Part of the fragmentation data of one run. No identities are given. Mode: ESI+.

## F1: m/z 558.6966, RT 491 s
89.0628 8
133.0903 10
144.0814 5
166.0931 4
177.1179 3
289.1723 4
377.2307 2
419.2304 2
464.3618 2
481.2717 2
558.6957 100

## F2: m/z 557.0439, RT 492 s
89.0638 64
133.0908 100
196.8699 28
419.2498 27

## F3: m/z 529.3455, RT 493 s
89.0628 7
133.0906 13
144.0817 4
164.9330 2
166.0940 3
177.1222 4
210.1229 2
289.1718 3
331.1791 2
333.1992 6
377.2340 2
419.2466 3
507.3013 2
525.3051 4
529.3440 100

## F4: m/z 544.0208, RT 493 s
109.1052 3
123.1245 4
155.0158 10
374.3884 100
375.3915 19
392.4008 38
393.4038 12
472.3708 7
528.3944 14
528.4944 3
529.3969 4
544.0184 21

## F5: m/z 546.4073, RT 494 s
81.0720 4
135.1213 3
155.0149 6
262.2574 3
374.3901 100
375.3926 41
392.4014 46
393.4060 14
472.3708 14
473.3722 4
528.3930 13
528.4913 5
529.3978 4
529.4943 5
544.0226 15
544.3521 19
544.6893 8
546.4088 35

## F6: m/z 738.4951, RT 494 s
89.0637 2
133.0911 4
144.0822 2
146.9886 1
166.0973 1
177.1186 2
184.0784 1
188.1091 1
210.1227 1
221.1475 1
225.2639 1
232.1389 1
289.1693 2
333.1973 1
683.5219 1
735.5421 1
736.5198 1
738.4962 100

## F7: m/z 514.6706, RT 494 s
455.3411 16
514.6678 100

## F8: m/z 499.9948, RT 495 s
133.0909 14
465.2415 10
481.2708 11
497.2752 13
497.9854 19
499.9956 100

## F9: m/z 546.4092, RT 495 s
95.0895 7
155.0162 8
374.3896 42
375.3962 11
392.3937 7
393.4087 6
472.3737 5
528.4891 6
543.4108 5
544.0206 100
544.3571 68
544.6889 38
546.4038 11

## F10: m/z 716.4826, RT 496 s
133.0905 3
144.0825 2
166.0960 2
177.1198 2
184.0797 55
339.2988 4
716.4819 100

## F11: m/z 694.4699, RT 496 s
89.0635 2
133.0910 3
144.0824 2
166.0951 1
177.1187 2
188.1088 1
221.1449 1
225.2643 1
289.1693 1
333.1999 1
556.4915 1
694.4685 100

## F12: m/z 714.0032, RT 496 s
89.0624 11
95.0904 7
133.0899 29
144.0818 21
166.0975 8
177.1171 21
184.0795 100
188.1078 8
225.2624 8
280.2753 10
282.2892 11
289.1699 7
333.1965 9
337.2797 7
339.2981 35
340.2997 8
378.2877 9
672.4518 11

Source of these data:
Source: Homo sapiens
Instrument: maXis
Study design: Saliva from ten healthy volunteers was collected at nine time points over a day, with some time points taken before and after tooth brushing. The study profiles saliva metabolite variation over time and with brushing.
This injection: time: time point 1; treatment: before tooth brushing; extract: methanol; material: saliva
Data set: SEED - Saliva Metabolomics
